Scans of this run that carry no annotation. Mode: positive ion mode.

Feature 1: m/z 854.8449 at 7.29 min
MAJOR [over 15%] | 826.072 / 840.329 / 854.845
MINOR [up to 15%] | 176.041 / 228.964 / 454.967 / 473.969 / 474.306 / 513.340 / 525.353 / 570.724 / 641.435 / 699.472 / 795.545 / 822.492 / 825.824 / 826.324 / 836.578 / 840.086 / 840.581 / 840.838 / 841.083 / 851.086 / 851.345 / 851.592 / 851.844 / 852.090 / 852.342

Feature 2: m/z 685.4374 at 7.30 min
MAJOR [over 15%] | 685.437
MINOR [up to 15%] | 104.958 / 176.042 / 186.973 / 214.945 / 228.961 / 240.950 / 254.966 / 519.255 / 520.260 / 615.583

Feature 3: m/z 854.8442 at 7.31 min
MAJOR [over 15%] | 826.078 / 840.073 / 840.333 / 840.584 / 840.837 / 851.595 / 852.090 / 854.843
MINOR [up to 15%] | 172.953 / 175.107 / 214.946 / 240.949 / 254.964 / 255.138 / 435.275 / 438.276 / 532.019 / 532.370 / 612.417 / 699.468 / 815.553 / 825.574 / 825.821 / 836.840 / 840.914 / 851.087 / 851.338 / 851.855

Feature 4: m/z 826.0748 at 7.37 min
MAJOR [over 15%] | 686.439 / 826.073
MINOR [up to 15%] | 186.968 / 214.948 / 226.936 / 228.966 / 230.923 / 240.950 / 268.986 / 438.275 / 467.804 / 473.983 / 493.323 / 505.338 / 551.366 / 641.442 / 670.460 / 687.448 / 688.460 / 699.981 / 709.725 / 728.486 / 729.010 / 811.552 / 811.739 / 812.050 / 822.569 / 823.540

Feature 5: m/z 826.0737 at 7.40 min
MAJOR [over 15%] | 826.074
MINOR [up to 15%] | 90.943 / 99.046 / 172.955 / 214.951 / 228.965 / 240.948 / 254.964 / 454.289 / 493.325 / 493.656 / 496.324 / 513.011 / 551.365 / 554.368 / 583.902 / 590.061 / 667.444 / 670.453 / 685.441 / 686.439 / 687.452 / 699.483 / 786.548 / 794.148 / 796.555 / 797.549 / 822.568

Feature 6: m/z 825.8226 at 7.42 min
MAJOR [over 15%] | 686.444 / 825.820
MINOR [up to 15%] | 165.089 / 228.962 / 230.902 / 240.951 / 254.965 / 313.183 / 336.925 / 435.278 / 467.300 / 473.979 / 493.657 / 519.259 / 532.020 / 551.707 / 641.438 / 685.438 / 687.443 / 757.498 / 786.552 / 808.549 / 811.743 / 815.575 / 822.563

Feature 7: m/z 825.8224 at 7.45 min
MAJOR [over 15%] | 686.444 / 687.444 / 825.821
MINOR [up to 15%] | 172.951 / 214.947 / 240.948 / 254.966 / 326.034 / 377.234 / 409.267 / 415.934 / 467.302 / 473.978 / 493.326 / 519.257 / 532.349 / 552.044 / 554.367 / 612.408 / 612.915 / 685.434 / 757.518 / 758.026 / 793.740 / 815.568 / 822.574 / 822.899 / 823.578

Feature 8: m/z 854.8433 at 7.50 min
MAJOR [over 15%] | 840.077 / 840.335 / 840.575 / 840.833 / 851.336 / 851.590 / 851.839 / 854.840
MINOR [up to 15%] | 240.949 / 377.236 / 409.257 / 435.282 / 473.978 / 512.667 / 513.004 / 551.361 / 583.393 / 609.433 / 612.418 / 816.585 / 825.570 / 825.821 / 826.077 / 837.341 / 841.082 / 852.101 / 852.365 / 852.573

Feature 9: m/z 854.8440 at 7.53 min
MAJOR [over 15%] | 840.332 / 840.583 / 851.342 / 851.586 / 851.848 / 854.842
MINOR [up to 15%] | 214.948 / 454.958 / 473.971 / 474.307 / 512.674 / 551.706 / 583.397 / 699.471 / 826.076 / 836.824 / 837.080 / 837.330 / 840.082 / 840.832 / 841.097 / 841.340 / 841.594 / 851.097 / 851.160 / 852.091 / 852.329 / 852.580

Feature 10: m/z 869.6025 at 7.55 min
MAJOR [over 15%] | 240.949 / 825.568 / 825.820 / 826.075 / 826.323 / 826.564 / 826.824 / 851.586 / 854.593 / 854.841 / 855.096 / 855.345 / 855.594 / 866.097 / 869.606
MINOR [up to 15%] | 254.964 / 467.301 / 512.666 / 532.024 / 642.448 / 840.086 / 840.327 / 851.333 / 851.842 / 855.850 / 865.850 / 866.359 / 866.610

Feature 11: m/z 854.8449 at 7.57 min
MAJOR [over 15%] | 826.071 / 840.082 / 840.334 / 840.578 / 840.836 / 851.335 / 851.586 / 854.842
MINOR [up to 15%] | 172.959 / 214.951 / 254.966 / 355.057 / 357.058 / 409.256 / 454.957 / 474.311 / 513.009 / 532.013 / 815.559 / 825.826 / 836.578 / 836.826 / 837.083 / 841.079 / 851.090 / 851.846 / 852.081 / 852.333

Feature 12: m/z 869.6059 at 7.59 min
MAJOR [over 15%] | 825.574 / 825.827 / 826.077 / 826.332 / 851.344 / 854.598 / 854.846 / 855.094 / 855.345 / 855.591 / 865.859 / 866.096 / 869.603
MINOR [up to 15%] | 214.950 / 240.947 / 435.284 / 473.973 / 532.694 / 571.053 / 583.395 / 612.408 / 826.817 / 827.089 / 840.095 / 840.591 / 851.589 / 855.852 / 866.361

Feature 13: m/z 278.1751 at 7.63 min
MAJOR [over 15%] | 91.018 / 105.037 / 117.038 / 129.040 / 155.058 / 178.052 / 179.062 / 191.063 / 192.068 / 203.064 / 204.071 / 205.078 / 218.090 / 233.113 / 278.173
MINOR [up to 15%] | 84.044 / 92.021 / 103.022 / 106.040 / 115.022 / 116.027 / 141.039 / 190.054 / 193.076 / 207.098 / 217.082 / 219.090 / 234.119

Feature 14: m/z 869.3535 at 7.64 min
MAJOR [over 15%] | 825.574 / 825.820 / 826.072 / 826.329 / 826.577 / 854.591 / 854.842 / 855.095 / 855.345 / 855.595 / 869.349
MINOR [up to 15%] | 254.964 / 435.288 / 493.325 / 512.674 / 729.004 / 826.833 / 827.069 / 840.587 / 851.084 / 851.340 / 851.594 / 851.838 / 855.849 / 865.855 / 866.104 / 866.354 / 866.591

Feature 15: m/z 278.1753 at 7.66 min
MAJOR [over 15%] | 91.018 / 105.037 / 115.023 / 117.039 / 129.039 / 141.041 / 155.059 / 178.053 / 179.061 / 191.063 / 192.070 / 193.079 / 203.063 / 204.072 / 205.079 / 217.084 / 218.089 / 233.113 / 278.176
MINOR [up to 15%] | 92.021 / 103.020 / 104.959 / 118.043 / 128.031 / 190.053 / 206.082 / 219.092 / 231.100

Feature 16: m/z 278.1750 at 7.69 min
MAJOR [over 15%] | 91.018 / 105.036 / 117.038 / 129.040 / 141.042 / 155.058 / 178.053 / 179.061 / 191.063 / 192.069 / 203.064 / 204.071 / 205.080 / 218.089 / 233.113 / 278.175
MINOR [up to 15%] | 115.023 / 118.043 / 142.047 / 153.043 / 190.057 / 193.076 / 206.082 / 207.098 / 216.071 / 217.083 / 219.095 / 234.116

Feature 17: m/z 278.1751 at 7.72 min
MAJOR [over 15%] | 91.019 / 105.037 / 117.038 / 129.041 / 155.058 / 178.053 / 179.060 / 191.062 / 192.069 / 203.063 / 204.071 / 205.080 / 218.089 / 233.113 / 278.174
MINOR [up to 15%] | 115.021 / 128.031 / 141.042 / 153.043 / 156.064 / 180.062 / 190.057 / 193.077 / 206.084 / 217.081 / 219.093 / 231.099 / 234.116

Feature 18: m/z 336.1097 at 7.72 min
MAJOR [over 15%] | 104.959 / 336.109
MINOR [up to 15%] | 90.942 / 184.863 / 186.972 / 277.129 / 308.074

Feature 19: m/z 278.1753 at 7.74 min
MAJOR [over 15%] | 91.018 / 105.036 / 117.038 / 129.040 / 155.059 / 178.056 / 179.062 / 191.063 / 192.069 / 203.063 / 204.071 / 205.079 / 218.090 / 233.113 / 278.177
MINOR [up to 15%] | 84.044 / 103.022 / 115.023 / 128.032 / 141.042 / 156.062 / 193.075 / 206.082 / 217.081 / 219.093 / 220.100 / 234.118 / 235.124

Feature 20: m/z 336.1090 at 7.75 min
MAJOR [over 15%] | 104.958 / 336.108
MINOR [up to 15%] | 90.940 / 176.039 / 184.865 / 186.973 / 308.075

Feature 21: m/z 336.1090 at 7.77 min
MAJOR [over 15%] | 104.959 / 336.108
MINOR [up to 15%] | 90.942 / 186.971 / 308.076

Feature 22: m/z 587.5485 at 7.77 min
MAJOR [over 15%] | 519.260 / 587.548
MINOR [up to 15%] | 90.941 / 104.958 / 172.955 / 176.042 / 186.970 / 214.945 / 240.952 / 254.966 / 278.171 / 371.162 / 389.107 / 520.260 / 521.269 / 585.448 / 585.532

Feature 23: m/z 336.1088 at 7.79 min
MAJOR [over 15%] | 104.958 / 336.109
MINOR [up to 15%] | 90.942 / 172.957 / 175.009 / 176.041 / 184.866 / 186.970 / 187.984 / 308.075

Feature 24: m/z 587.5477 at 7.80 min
MAJOR [over 15%] | 519.257 / 587.547
MINOR [up to 15%] | 90.942 / 104.959 / 132.959 / 145.920 / 166.980 / 172.954 / 176.043 / 176.988 / 186.971 / 209.924 / 228.964 / 230.921 / 232.952 / 240.947 / 520.260 / 521.269 / 585.443 / 585.526

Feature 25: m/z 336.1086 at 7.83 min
MAJOR [over 15%] | 104.958 / 336.109
MINOR [up to 15%] | 80.913 / 90.941 / 172.956 / 186.969 / 209.059 / 308.072

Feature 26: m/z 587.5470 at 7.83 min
MAJOR [over 15%] | 519.257 / 587.546
MINOR [up to 15%] | 90.942 / 104.958 / 158.938 / 176.991 / 179.042 / 186.971 / 209.924 / 223.074 / 228.965 / 240.949 / 299.104 / 497.279 / 520.262 / 521.269 / 585.451 / 585.524

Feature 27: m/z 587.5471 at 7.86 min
MAJOR [over 15%] | 519.255 / 587.547
MINOR [up to 15%] | 90.941 / 104.958 / 158.935 / 172.954 / 175.007 / 176.044 / 176.986 / 186.974 / 200.927 / 209.925 / 217.062 / 371.149 / 474.313 / 520.264 / 521.260 / 585.328 / 585.437 / 585.534

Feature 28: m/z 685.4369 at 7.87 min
MAJOR [over 15%] | 685.436
MINOR [up to 15%] | 519.260 / 615.581

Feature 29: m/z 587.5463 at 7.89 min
MAJOR [over 15%] | 519.255 / 587.546
MINOR [up to 15%] | 90.941 / 104.960 / 134.973 / 172.954 / 175.013 / 176.043 / 184.865 / 186.971 / 201.008 / 209.923 / 231.040 / 254.964 / 268.986 / 474.307 / 520.260 / 521.263 / 585.440 / 585.533

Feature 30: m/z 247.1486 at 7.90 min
MAJOR [over 15%] | 124.057 / 148.060
MINOR [up to 15%] | 107.027 / 165.088 / 166.983

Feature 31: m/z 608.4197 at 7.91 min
MAJOR [over 15%] | 608.418
MINOR [up to 15%] | 90.941 / 104.958 / 106.929 / 172.955 / 176.987 / 186.972 / 214.950 / 217.018 / 228.961 / 240.950 / 254.966 / 323.141 / 336.108 / 368.979 / 585.527 / 605.394

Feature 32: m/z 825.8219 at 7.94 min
MAJOR [over 15%] | 686.440 / 687.445 / 825.820
MINOR [up to 15%] | 158.125 / 172.957 / 176.041 / 214.945 / 240.950 / 254.965 / 409.261 / 454.963 / 467.302 / 512.667 / 513.007 / 513.341 / 532.345 / 554.378 / 554.869 / 584.389 / 590.406 / 612.412 / 612.910 / 685.448 / 822.053 / 822.115 / 822.553 / 823.372 / 823.955

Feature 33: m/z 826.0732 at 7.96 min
MAJOR [over 15%] | 686.443 / 826.074
MINOR [up to 15%] | 172.955 / 186.975 / 214.945 / 226.935 / 240.949 / 244.147 / 254.964 / 351.214 / 389.250 / 409.258 / 493.320 / 493.654 / 496.821 / 513.337 / 525.340 / 551.367 / 551.694 / 612.913 / 641.932 / 687.450 / 699.481 / 758.012 / 787.554 / 790.927 / 794.291 / 823.581

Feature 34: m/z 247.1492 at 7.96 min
MAJOR [over 15%] | 124.057 / 148.060 / 165.087
MINOR [up to 15%] | 83.024 / 107.028 / 125.058

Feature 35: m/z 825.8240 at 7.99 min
MAJOR [over 15%] | 686.440 / 825.825
MINOR [up to 15%] | 200.927 / 214.954 / 240.952 / 326.989 / 342.210 / 377.237 / 416.259 / 454.956 / 474.317 / 493.322 / 513.004 / 525.334 / 551.367 / 552.038 / 554.371 / 583.888 / 609.749 / 641.944 / 670.462 / 685.428 / 687.445 / 787.043 / 808.548 / 823.165 / 823.541 / 824.164

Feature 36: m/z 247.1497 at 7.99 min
MAJOR [over 15%] | 124.057 / 148.059
MINOR [up to 15%] | 107.027 / 125.061 / 165.088 / 166.981

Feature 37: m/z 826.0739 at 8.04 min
MAJOR [over 15%] | 686.441 / 826.074
MINOR [up to 15%] | 104.959 / 240.949 / 254.965 / 380.236 / 416.266 / 454.966 / 474.310 / 493.323 / 532.021 / 570.705 / 573.037 / 583.396 / 685.430 / 687.431 / 728.497 / 758.034 / 782.787 / 786.547 / 793.723 / 795.551 / 808.551 / 816.080 / 822.905 / 823.080 / 823.556 / 824.539

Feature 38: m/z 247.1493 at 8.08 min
MAJOR [over 15%] | 124.056 / 148.060
MINOR [up to 15%] | 83.024 / 107.027 / 125.059 / 165.087 / 189.090

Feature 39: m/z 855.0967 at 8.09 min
MAJOR [over 15%] | 840.080 / 840.333 / 840.590 / 840.829 / 851.344 / 851.589 / 851.846 / 852.092 / 855.098
MINOR [up to 15%] | 415.932 / 435.278 / 473.974 / 493.988 / 512.678 / 532.354 / 551.698 / 570.714 / 786.538 / 825.823 / 826.072 / 838.558 / 841.081 / 841.337 / 851.081 / 852.338 / 852.792 / 853.479 / 853.594

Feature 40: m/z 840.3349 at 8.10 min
MAJOR [over 15%] | 686.432 / 687.447 / 825.570 / 825.824 / 826.074 / 826.329 / 826.577 / 836.825 / 840.330
MINOR [up to 15%] | 172.957 / 214.948 / 240.953 / 254.964 / 268.981 / 467.304 / 532.358 / 554.370 / 685.442 / 822.489 / 823.552 / 826.829 / 836.583 / 837.065 / 837.331 / 837.579 / 838.329 / 838.364 / 838.559

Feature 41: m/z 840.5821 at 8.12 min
MAJOR [over 15%] | 687.441 / 825.569 / 825.822 / 826.074 / 826.322 / 826.573 / 840.580
MINOR [up to 15%] | 104.958 / 158.936 / 214.947 / 240.949 / 416.261 / 438.277 / 467.308 / 583.389 / 686.443 / 757.525 / 783.544 / 786.559 / 811.541 / 826.825 / 836.583 / 836.822 / 837.072 / 837.329 / 837.479 / 837.581 / 838.059

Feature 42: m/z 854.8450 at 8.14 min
MAJOR [over 15%] | 840.330 / 840.584 / 851.340 / 851.588 / 854.843
MINOR [up to 15%] | 214.950 / 228.965 / 240.945 / 415.933 / 496.325 / 513.011 / 532.019 / 532.347 / 583.387 / 641.442 / 825.564 / 825.826 / 826.073 / 826.324 / 840.081 / 840.835 / 841.086 / 841.335 / 851.088 / 851.846 / 852.100 / 852.338 / 852.588

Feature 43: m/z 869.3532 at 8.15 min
MAJOR [over 15%] | 825.568 / 825.823 / 826.075 / 826.322 / 851.851 / 854.597 / 854.846 / 855.092 / 855.343 / 855.597 / 869.354
MINOR [up to 15%] | 254.960 / 493.660 / 532.019 / 570.712 / 699.480 / 786.534 / 826.581 / 827.081 / 830.574 / 840.848 / 851.339 / 851.594 / 855.837 / 865.581 / 865.857 / 866.096 / 866.351

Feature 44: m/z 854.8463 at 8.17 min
MAJOR [over 15%] | 840.088 / 840.335 / 840.590 / 840.832 / 851.590 / 851.844 / 854.845
MINOR [up to 15%] | 240.953 / 254.969 / 268.980 / 416.268 / 493.661 / 512.670 / 532.357 / 641.432 / 687.450 / 729.006 / 825.823 / 826.064 / 841.090 / 851.096 / 851.343 / 852.091 / 852.339 / 852.389 / 852.591 / 852.843 / 853.345

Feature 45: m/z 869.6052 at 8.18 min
MAJOR [over 15%] | 825.819 / 826.074 / 854.594 / 854.846 / 855.095 / 855.348 / 855.593 / 869.608
MINOR [up to 15%] | 254.970 / 435.278 / 728.493 / 757.519 / 825.570 / 826.323 / 826.577 / 826.829 / 840.329 / 840.581 / 851.337 / 851.596 / 851.845 / 852.090 / 855.863 / 865.853 / 866.112 / 866.354 / 866.606 / 867.099

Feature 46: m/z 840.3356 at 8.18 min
MAJOR [over 15%] | 686.439 / 687.445 / 825.575 / 825.827 / 826.075 / 826.326 / 826.579 / 836.832 / 837.082 / 837.575 / 840.334
MINOR [up to 15%] | 176.041 / 176.988 / 240.948 / 254.969 / 467.299 / 512.679 / 583.889 / 641.444 / 670.454 / 685.445 / 688.458 / 794.034 / 826.821 / 827.067 / 836.573 / 837.329 / 838.085

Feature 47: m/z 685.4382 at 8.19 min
MAJOR [over 15%] | 685.438

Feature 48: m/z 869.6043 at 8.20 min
MAJOR [over 15%] | 825.571 / 825.826 / 826.074 / 826.329 / 826.574 / 854.599 / 854.845 / 855.093 / 855.351 / 855.599 / 869.607
MINOR [up to 15%] | 493.662 / 512.676 / 571.053 / 685.438 / 699.975 / 757.520 / 826.831 / 840.330 / 851.347 / 851.584 / 851.849 / 853.607 / 855.841 / 865.853 / 866.106 / 866.352 / 866.598

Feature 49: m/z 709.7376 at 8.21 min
MAJOR [over 15%] | 495.265 / 496.267 / 551.324 / 552.332 / 607.391 / 608.392 / 663.454 / 664.458 / 709.734
MINOR [up to 15%] | 104.958 / 156.922 / 176.041 / 226.935 / 240.948 / 254.967 / 389.236 / 415.931 / 439.208 / 553.342 / 554.385 / 559.514 / 609.396 / 665.456 / 707.492

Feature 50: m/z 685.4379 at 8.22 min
MAJOR [over 15%] | 685.438

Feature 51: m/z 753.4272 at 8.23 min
MAJOR [over 15%] | 685.437 / 686.440
MINOR [up to 15%] | 88.076 / 687.444

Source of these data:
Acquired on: impact HD
Run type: pooled QC
Title: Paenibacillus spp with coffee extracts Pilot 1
